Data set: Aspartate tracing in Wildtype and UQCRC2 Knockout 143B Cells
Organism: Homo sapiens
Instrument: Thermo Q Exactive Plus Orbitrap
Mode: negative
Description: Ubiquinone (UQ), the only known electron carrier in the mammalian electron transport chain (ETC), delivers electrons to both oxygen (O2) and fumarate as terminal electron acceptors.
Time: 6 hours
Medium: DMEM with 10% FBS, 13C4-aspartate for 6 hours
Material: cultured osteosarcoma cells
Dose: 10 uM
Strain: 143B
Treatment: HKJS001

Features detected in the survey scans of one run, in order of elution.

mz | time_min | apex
96.965 | 10.05 | 4.0e4
81.044 | 10.05 | 3.8e4
151.075 | 10.05 | 3.6e4
386.969 | 10.05 | 3.5e4
290.981 | 10.05 | 2.8e4
113.034 | 10.05 | 2.7e4
306.085 | 10.05 | 2.3e4
289.033 | 10.07 | 2.2e5
203.066 | 10.07 | 9.9e4
263.475 | 10.07 | 7.1e4
211.133 | 10.07 | 4.8e4
603.965 | 10.07 | 4.5e4
219.035 | 10.07 | 3.9e4
144.073 | 10.07 | 3.8e4
545.967 | 10.07 | 3.4e4
132.963 | 10.07 | 3.2e4
159.029 | 10.07 | 3.1e4
192.102 | 10.07 | 3.0e4
152.070 | 10.07 | 2.9e4
126.055 | 10.07 | 2.9e4
191.107 | 10.07 | 2.8e4
321.063 | 10.08 | 7.8e4
316.954 | 10.08 | 2.6e4
123.080 | 10.10 | 3.1e4
387.009 | 10.10 | 3.0e4
184.097 | 10.10 | 2.8e4
507.992 | 10.10 | 9.6e4
625.934 | 10.10 | 9.3e4
625.946 | 10.10 | 6.0e4
395.129 | 10.10 | 4.4e4
281.978 | 10.12 | 1.8e5
423.161 | 10.12 | 1.3e5
139.006 | 10.12 | 9.7e4
299.014 | 10.12 | 9.0e4
437.176 | 10.12 | 6.1e4
379.955 | 10.12 | 5.6e4
501.877 | 10.12 | 5.1e4
403.998 | 10.12 | 4.2e4
201.037 | 10.12 | 4.1e4
421.911 | 10.12 | 3.2e4
299.002 | 10.12 | 2.4e4
535.037 | 10.13 | 1.0e5
339.199 | 10.15 | 1.9e5
297.152 | 10.15 | 1.8e5
265.147 | 10.15 | 1.7e5
197.894 | 10.15 | 1.6e5
277.033 | 10.15 | 1.3e5
179.883 | 10.15 | 8.2e4
226.995 | 10.15 | 6.3e4
114.935 | 10.15 | 6.2e4
99.007 | 10.15 | 5.8e4
369.010 | 10.15 | 5.3e4
499.900 | 10.15 | 4.6e4
198.892 | 10.15 | 4.1e4
565.083 | 10.15 | 4.1e4
108.020 | 10.15 | 3.4e4
236.096 | 10.15 | 3.1e4
354.838 | 10.15 | 2.8e4
255.912 | 10.15 | 2.8e4
156.935 | 10.15 | 2.6e4
406.004 | 10.15 | 4.6e4
323.028 | 10.15 | 3.1e4
170.996 | 10.17 | 2.1e5
80.964 | 10.17 | 1.1e5
125.899 | 10.17 | 9.1e4
194.900 | 10.17 | 7.1e4
401.937 | 10.17 | 6.7e4
91.029 | 10.17 | 4.2e4
237.902 | 10.17 | 4.1e4
278.981 | 10.17 | 4.1e4
176.889 | 10.17 | 3.9e4
491.085 | 10.17 | 2.8e4
186.157 | 10.17 | 2.8e4
256.910 | 10.17 | 2.6e4
303.960 | 10.18 | 8.1e4
341.945 | 10.18 | 3.8e4
323.934 | 10.18 | 3.4e4
401.924 | 10.18 | 2.7e4
314.880 | 10.20 | 1.3e5
296.869 | 10.20 | 6.9e4
282.020 | 10.20 | 6.8e4
272.000 | 10.20 | 6.1e4
136.995 | 10.20 | 3.1e4
587.030 | 10.20 | 4.5e4
136.039 | 10.22 | 3.0e4
685.007 | 10.22 | 8.1e4
149.008 | 10.24 | 1.6e5
289.115 | 10.24 | 6.3e4
193.064 | 10.24 | 4.7e4
119.034 | 10.24 | 3.3e4
308.978 | 10.24 | 2.8e4
150.055 | 10.24 | 2.5e4
536.068 | 10.24 | 2.5e4
309.174 | 10.24 | 2.4e4
142.094 | 10.27 | 3.1e4
214.070 | 10.29 | 4.5e4
108.044 | 10.29 | 3.9e4
164.115 | 10.29 | 3.5e4
126.091 | 10.29 | 2.8e4
319.043 | 10.32 | 1.1e5
